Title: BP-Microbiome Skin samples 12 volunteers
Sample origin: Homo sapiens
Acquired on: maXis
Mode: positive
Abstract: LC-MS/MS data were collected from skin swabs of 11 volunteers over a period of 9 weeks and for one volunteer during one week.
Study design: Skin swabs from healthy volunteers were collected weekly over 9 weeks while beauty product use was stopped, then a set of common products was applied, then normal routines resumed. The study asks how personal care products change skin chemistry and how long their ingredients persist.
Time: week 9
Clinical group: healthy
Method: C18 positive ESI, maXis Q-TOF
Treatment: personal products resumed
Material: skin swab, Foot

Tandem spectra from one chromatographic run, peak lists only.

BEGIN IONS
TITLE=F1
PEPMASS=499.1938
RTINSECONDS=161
96.0412 260
107.0508 216
109.0282 288
110.0685 204
129.1008 192
137.0594 348
138.0693 128
143.1156 244
156.0767 276
176.0781 176
186.1279 240
195.1020 128
214.1259 132
226.8917 132
243.0704 260
268.1615 128
271.0954 316
272.1185 216
282.0949 192
291.1308 148
298.2115 248
299.1666 188
299.2560 148
300.1232 236
302.0998 188
315.0686 136
315.1462 276
326.0985 184
335.9759 184
383.2922 144
394.2433 188
411.7130 256
487.7689 184
497.0190 248
497.2362 152
499.1964 999
END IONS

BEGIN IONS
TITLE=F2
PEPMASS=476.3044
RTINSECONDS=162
89.0593 420
115.0396 427
117.0907 366
133.0840 359
163.0420 427
192.1284 275
193.0830 420
206.0556 442
212.1495 359
235.0912 480
243.0455 374
251.1574 427
253.1240 313
265.1070 496
267.1533 359
268.1712 313
268.9824 381
271.1204 572
279.1145 328
280.1051 420
283.1844 427
285.1414 420
298.0811 328
299.1275 412
317.1362 343
342.8500 366
348.1524 427
360.1833 412
438.1609 442
439.2024 282
441.1960 496
458.1583 282
459.2789 892
460.2878 519
474.2493 595
476.3006 999
END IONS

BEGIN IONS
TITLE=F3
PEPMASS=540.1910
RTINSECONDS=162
110.0727 491
131.9715 447
139.0755 657
151.0417 535
163.0750 430
167.0694 579
175.0336 570
181.0484 841
209.1518 464
224.9853 430
232.1015 403
258.1426 394
265.1361 430
279.1245 403
309.9590 403
313.0887 438
346.1782 430
347.1479 438
349.1286 500
376.1299 430
377.0364 447
386.1620 438
391.0251 535
399.1290 579
401.1331 473
437.0304 430
439.7650 482
440.1069 430
441.0708 386
443.2444 386
480.1029 473
493.1487 447
498.3006 447
524.1658 403
526.9731 552
540.1985 999
END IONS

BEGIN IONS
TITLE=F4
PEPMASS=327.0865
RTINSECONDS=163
117.0736 597
117.0886 360
123.0456 597
133.0838 484
137.1017 618
154.0988 360
158.9960 525
160.9875 659
165.0918 556
175.0392 999
176.0413 484
177.0555 577
189.0534 484
190.1032 432
191.0335 484
193.0887 484
211.1432 474
217.1298 443
221.0284 463
227.0985 432
241.1342 360
249.1517 515
253.1400 463
267.2737 762
268.1291 638
269.1554 608
273.1063 649
290.1008 340
293.0982 680
298.1053 412
303.1374 566
307.9570 536
308.1628 422
308.2466 412
311.1011 680
325.1588 638
END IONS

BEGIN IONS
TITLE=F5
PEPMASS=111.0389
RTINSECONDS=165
85.9125 460
96.0082 999
END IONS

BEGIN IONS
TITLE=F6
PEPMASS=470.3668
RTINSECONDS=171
114.0944 298
125.0516 232
130.0852 265
153.0591 237
173.0524 237
175.0824 256
181.0492 597
183.0517 256
205.0552 298
209.0894 459
211.0825 275
226.7361 223
227.0886 256
228.0941 227
241.1434 289
245.0735 223
253.1114 237
280.0353 308
294.0586 199
297.0489 237
320.9960 218
322.2438 511
332.1138 204
343.1079 289
369.0390 312
424.2548 208
435.3311 635
442.9139 275
450.7339 208
451.0970 218
453.3484 999
453.3984 213
454.1801 223
454.3439 199
454.4047 284
455.1805 199
END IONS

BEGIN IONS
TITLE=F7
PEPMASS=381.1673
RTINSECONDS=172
97.0667 465
121.0975 732
125.1071 860
136.0863 453
137.0620 465
146.0605 813
155.9600 662
163.0736 592
167.0746 674
169.0641 465
169.0874 535
191.1048 628
204.0771 546
216.1378 674
224.1304 592
245.1482 569
247.1567 650
257.1088 488
260.1138 476
288.1030 604
299.0428 500
301.1573 732
307.1898 650
321.1634 465
322.9686 604
327.1427 755
334.1710 465
344.2170 557
345.1358 999
345.1803 639
346.1782 535
347.1035 650
363.1525 883
364.1560 442
379.1585 616
379.2079 906
END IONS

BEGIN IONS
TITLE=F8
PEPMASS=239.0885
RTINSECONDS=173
105.0344 202
117.0563 193
119.9256 75
120.0789 491
121.0975 219
123.0809 184
125.0982 206
166.0838 346
167.0849 232
169.0435 241
179.2284 175
192.0999 999
194.1009 285
195.1242 245
212.0482 254
221.1553 206
223.1256 245
223.1761 228
END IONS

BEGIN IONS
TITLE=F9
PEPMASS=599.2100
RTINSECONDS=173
142.0545 527
147.1146 433
155.0824 378
175.0640 409
177.0898 519
186.1116 354
193.0830 354
197.0812 362
205.0444 559
205.0808 409
221.1258 378
231.0972 417
237.0796 370
249.1110 385
263.0717 370
281.1308 354
289.0756 433
316.0220 440
326.0805 488
337.1612 385
353.1890 393
367.0939 370
367.1815 409
385.1353 417
392.0911 362
401.1157 503
405.1285 496
405.2133 425
408.0827 393
418.1636 488
435.1622 370
461.1588 378
501.0112 370
563.2820 440
577.5966 362
599.2145 999
END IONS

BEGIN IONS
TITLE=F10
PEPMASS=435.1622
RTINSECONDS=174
86.0948 395
97.0668 470
139.0756 554
167.0696 470
181.0466 999
182.0513 529
187.0730 395
191.0967 369
192.0763 361
196.0780 437
201.0568 529
218.0565 420
219.0527 512
233.0879 663
234.0745 344
235.0883 420
251.0897 420
252.0721 344
263.0945 554
267.1275 504
279.1613 361
281.0710 428
295.0892 428
323.0832 403
329.0929 462
340.0953 353
348.1861 361
354.1913 437
368.1805 428
373.1866 470
382.1103 378
387.1278 353
387.1669 504
399.1880 546
417.1548 873
433.1165 344
END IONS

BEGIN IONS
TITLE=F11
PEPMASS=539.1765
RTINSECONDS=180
87.9960 324
97.0315 305
109.0635 376
120.0846 305
131.0528 435
140.0681 402
145.0628 305
151.0418 460
161.0581 318
161.9979 311
163.0801 460
166.0202 376
181.0494 999
189.0821 318
197.0817 324
219.1003 603
250.1535 350
264.0755 350
267.0819 363
267.1492 389
295.1300 389
297.1689 357
297.2306 409
299.2011 493
303.1927 344
312.1082 370
313.0852 318
325.0950 350
339.1837 311
343.1078 344
345.1176 422
372.1695 350
453.2740 324
507.1706 350
537.1613 460
537.2075 370
END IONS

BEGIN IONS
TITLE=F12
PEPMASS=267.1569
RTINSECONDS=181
97.0668 73
155.0998 79
157.0618 97
161.1312 66
167.0310 68
167.0669 99
169.1185 87
173.0603 79
184.0644 87
190.9180 135
204.0687 45
205.1037 94
208.0981 107
213.1178 87
219.0997 76
222.1558 68
226.0332 63
233.1355 15
233.7673 135
237.0981 122
249.1113 170
249.1830 63
250.1159 64
251.1576 99
251.1954 53
251.8511 36
263.1912 86
267.1546 999
END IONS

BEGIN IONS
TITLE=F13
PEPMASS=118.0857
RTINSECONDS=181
95.0987 333
118.0848 999
END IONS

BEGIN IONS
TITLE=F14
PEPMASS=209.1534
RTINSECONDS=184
81.0651 262
96.0510 250
99.0827 293
107.0828 306
109.1030 418
118.0651 244
123.0778 431
127.1074 169
135.0888 275
146.0990 312
147.0762 225
149.0597 275
149.1318 281
151.0736 375
151.1127 568
152.1138 281
153.1059 356
167.1415 281
168.0757 275
173.1336 275
190.9648 325
191.1049 319
191.1351 231
209.1569 999
END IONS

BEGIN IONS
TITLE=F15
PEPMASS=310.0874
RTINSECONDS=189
101.0592 361
107.9700 500
109.0676 298
115.0198 423
140.0501 389
152.9115 555
157.1090 284
168.0704 409
171.1096 444
177.0078 340
182.0873 361
183.0919 520
184.0642 389
190.1304 340
191.0607 305
192.9780 284
193.0774 298
203.0192 319
204.0231 250
204.0827 451
210.8485 333
217.1383 257
218.0151 270
220.0864 284
227.0833 347
237.0918 257
245.0962 486
263.1039 923
263.1620 270
273.1060 437
291.1015 999
292.1022 305
293.1132 368
293.1830 437
293.2068 319
294.1096 375
END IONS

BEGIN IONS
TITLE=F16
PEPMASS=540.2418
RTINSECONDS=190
82.0992 423
137.0647 305
141.0658 246
163.0140 305
163.0754 999
177.0917 723
181.0498 537
199.0581 256
203.1042 285
207.0548 251
212.0916 246
221.1166 458
222.1237 310
223.0661 241
227.1043 251
238.0600 236
253.1144 246
267.1109 241
276.0641 310
287.1234 517
288.1333 280
310.1654 261
325.1083 236
326.0804 305
331.1543 492
332.1520 271
342.1325 251
345.1670 290
346.1656 276
349.1396 310
355.1455 325
372.0848 251
391.1429 389
446.1284 374
519.0172 236
533.2800 453
END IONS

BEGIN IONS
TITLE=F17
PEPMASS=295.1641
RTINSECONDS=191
138.0950 168
139.0454 343
140.9786 132
155.8112 109
159.0562 204
160.0782 119
165.0969 218
177.0211 158
179.1035 145
181.1284 155
182.0874 155
192.0789 132
211.0739 152
234.9024 148
241.1249 40
247.0600 185
249.1485 165
250.0373 162
272.0494 132
274.0565 148
276.1535 73
276.9932 158
277.1090 214
277.1884 115
279.1446 171
295.1638 999
END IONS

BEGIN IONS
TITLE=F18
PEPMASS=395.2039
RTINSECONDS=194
123.0648 456
140.0714 506
151.0345 469
161.1364 703
162.0693 752
164.1176 642
179.0743 752
189.0877 518
193.0832 420
195.0688 543
196.0696 481
197.1511 740
209.1175 543
211.1375 592
221.1319 802
226.0603 531
239.1381 420
257.1568 642
267.1503 493
271.0897 543
315.1112 629
323.1940 568
323.2869 592
327.0724 531
330.2004 617
333.0131 506
336.9680 444
337.0520 642
352.2112 481
359.2260 456
377.1951 469
377.3225 555
378.0565 592
381.1084 703
393.1392 790
393.1855 999
END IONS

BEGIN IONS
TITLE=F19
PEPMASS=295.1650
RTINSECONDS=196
93.0798 469
111.0748 513
121.0438 460
131.0847 391
153.0862 269
155.1072 504
165.0713 400
173.1047 599
184.1182 374
191.0965 513
205.1320 469
215.0957 321
219.0790 235
221.1139 408
227.0714 408
230.1160 539
233.0921 478
237.0888 261
249.8988 52
250.0780 495
258.1553 443
259.1496 434
259.1848 408
265.1929 513
265.2235 530
265.7077 513
277.1667 426
278.1589 825
279.1444 261
282.9536 104
295.1665 999
END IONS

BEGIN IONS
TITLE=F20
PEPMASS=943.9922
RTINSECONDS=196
161.0479 436
204.0743 427
219.0731 400
246.0891 363
255.1236 518
336.1982 663
367.1700 445
367.2081 409
387.2683 545
412.2173 436
413.1340 363
423.1908 409
467.0773 436
524.1021 363
536.2775 509
545.1852 536
548.0574 400
548.2111 463
560.2006 500
567.2426 654
640.3380 454
643.1833 436
644.2778 372
659.0754 454
718.2242 363
752.8014 381
807.2923 590
816.4058 663
832.2095 472
853.0290 390
858.0236 400
874.9463 463
901.0996 390
923.2960 445
941.4084 454
943.9935 999
END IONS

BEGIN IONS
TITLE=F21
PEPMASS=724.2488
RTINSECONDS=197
127.9604 233
181.0480 999
193.0919 328
200.0613 224
208.0608 252
211.0593 257
229.1400 233
233.0808 247
238.0693 304
251.0314 238
263.0492 243
269.0966 328
310.1830 238
315.1886 228
343.1031 385
344.0990 224
351.1670 228
367.1891 266
391.2216 266
397.1219 247
399.1608 224
400.2020 228
407.1596 233
409.2320 371
471.2497 276
483.2441 257
501.1580 233
501.2025 290
502.1063 238
510.0172 233
565.1566 233
641.2086 233
687.2660 238
691.7604 281
704.2600 295
721.3976 224
END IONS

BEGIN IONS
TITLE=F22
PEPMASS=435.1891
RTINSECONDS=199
87.1032 230
89.9950 156
95.0502 191
107.0516 326
107.0878 182
111.0446 128
120.9335 182
133.0665 175
134.0694 198
139.0516 556
146.0749 124
152.0451 137
155.0725 249
167.0707 259
171.0967 243
173.0603 198
173.1544 179
181.0425 172
190.0537 124
194.1203 198
201.0921 163
201.1682 239
207.1357 131
218.1091 144
237.1500 160
243.1199 188
271.0968 131
275.0940 140
290.0769 131
362.2879 137
365.2300 179
367.1092 175
397.2527 134
411.2251 163
433.1369 134
435.1882 999
END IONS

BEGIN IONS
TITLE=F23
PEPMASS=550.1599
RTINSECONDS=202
117.8687 626
121.0407 529
123.0458 447
131.0780 373
140.0597 529
145.0653 395
146.0486 455
147.0835 365
166.0921 425
176.0387 447
181.0536 417
181.1098 328
182.0473 417
193.0142 388
209.1061 402
216.0913 365
233.0874 447
235.0824 358
245.1143 417
251.0601 425
279.1149 365
295.1269 358
337.1051 589
337.1945 455
338.1092 343
339.1759 320
356.1170 343
397.0076 350
401.1655 611
433.1664 320
481.1669 395
526.9875 365
531.2996 328
547.1418 358
547.2999 469
550.1619 999
END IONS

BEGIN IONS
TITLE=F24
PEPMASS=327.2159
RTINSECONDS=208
84.0452 487
89.0621 353
93.0665 311
117.0671 554
121.0691 420
125.0827 378
126.0963 344
127.0737 437
151.1078 445
153.0918 344
167.1055 311
168.1118 479
169.1004 546
173.1309 353
177.9931 453
179.1034 369
193.1604 504
195.1437 453
197.1259 453
200.0533 487
205.1208 479
211.1259 462
223.1346 529
235.0730 411
243.0581 504
251.0505 487
259.1658 453
269.1408 353
277.1752 319
291.2066 588
309.1162 395
309.1617 344
309.2001 428
309.2309 453
325.1860 445
327.2124 999
END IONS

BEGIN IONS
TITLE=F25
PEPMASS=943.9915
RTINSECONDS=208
98.9798 299
157.0892 341
166.0254 286
167.0695 347
167.1055 353
195.0965 311
205.0524 311
205.0894 451
217.1151 280
250.9434 305
299.0876 305
312.0977 274
313.1004 432
314.1127 341
343.1116 311
343.9590 378
352.9763 305
357.1416 268
376.2380 299
377.1370 372
415.1408 323
423.2810 323
435.2330 329
465.3435 280
475.1548 432
490.1868 299
503.1361 323
515.1617 378
528.1833 274
569.3138 329
665.2346 274
683.1763 286
685.2302 299
701.2092 286
941.2260 292
943.9838 999
END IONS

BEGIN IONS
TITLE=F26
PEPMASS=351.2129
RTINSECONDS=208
109.0677 146
151.0980 26
172.0732 172
187.1192 139
216.0969 115
232.0926 113
235.0822 36
237.1103 132
238.1522 103
239.0642 79
251.1733 182
261.0862 105
266.2022 43
309.0987 139
311.0099 74
315.0934 141
315.1923 84
317.0584 67
318.7882 149
331.1111 62
331.2125 158
332.0306 115
333.2669 125
333.2923 91
334.2293 146
335.1829 89
347.3259 24
349.1882 93
351.2103 999
END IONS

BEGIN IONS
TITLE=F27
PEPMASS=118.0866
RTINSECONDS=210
79.0199 203
118.0862 999
END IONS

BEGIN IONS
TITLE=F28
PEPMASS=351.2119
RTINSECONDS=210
95.0503 456
95.0872 321
99.0788 339
123.0413 345
133.0884 401
147.0786 284
155.1024 265
163.1056 265
175.0852 475
205.1152 314
207.1273 210
224.1158 364
230.2611 210
235.0963 327
237.1227 278
238.0542 358
247.1632 278
271.1683 210
287.2040 376
291.1176 278
293.1392 321
295.1473 259
303.1687 240
308.9382 314
313.2086 314
318.1498 222
333.2308 204
333.2925 271
349.1954 413
351.2107 999
END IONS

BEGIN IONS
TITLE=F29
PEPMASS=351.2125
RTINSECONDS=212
97.1059 179
125.0938 227
147.0979 179
150.0686 127
155.0825 152
175.1246 207
193.1190 124
199.0929 155
201.1091 183
208.8100 245
217.0858 76
221.1200 155
235.0977 469
236.0983 131
245.1452 131
253.9851 155
261.9671 134
263.9658 152
269.0674 93
275.1304 224
293.1390 121
294.1440 124
299.1530 248
307.1447 117
315.0547 190
317.1895 59
319.0758 162
330.1172 145
333.1545 169
333.2136 238
333.2997 148
349.1548 134
349.2223 214
351.2147 999
END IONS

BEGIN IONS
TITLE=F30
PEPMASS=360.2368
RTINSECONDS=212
99.0431 763
105.0336 487
127.0782 487
129.0827 333
146.9388 495
151.1225 455
155.0355 325
163.0746 999
165.0867 414
166.0766 374
167.0747 520
181.0479 414
182.1062 390
183.1028 495
189.0877 382
191.0967 487
199.0537 325
202.9089 390
205.1180 317
231.1638 503
256.1408 585
284.0952 414
285.0744 455
289.0014 382
289.1738 366
294.1064 495
305.1412 374
307.1900 455
309.2051 430
329.1067 325
342.9975 325
343.1197 341
345.2211 325
351.0928 487
358.1492 374
358.2085 439
END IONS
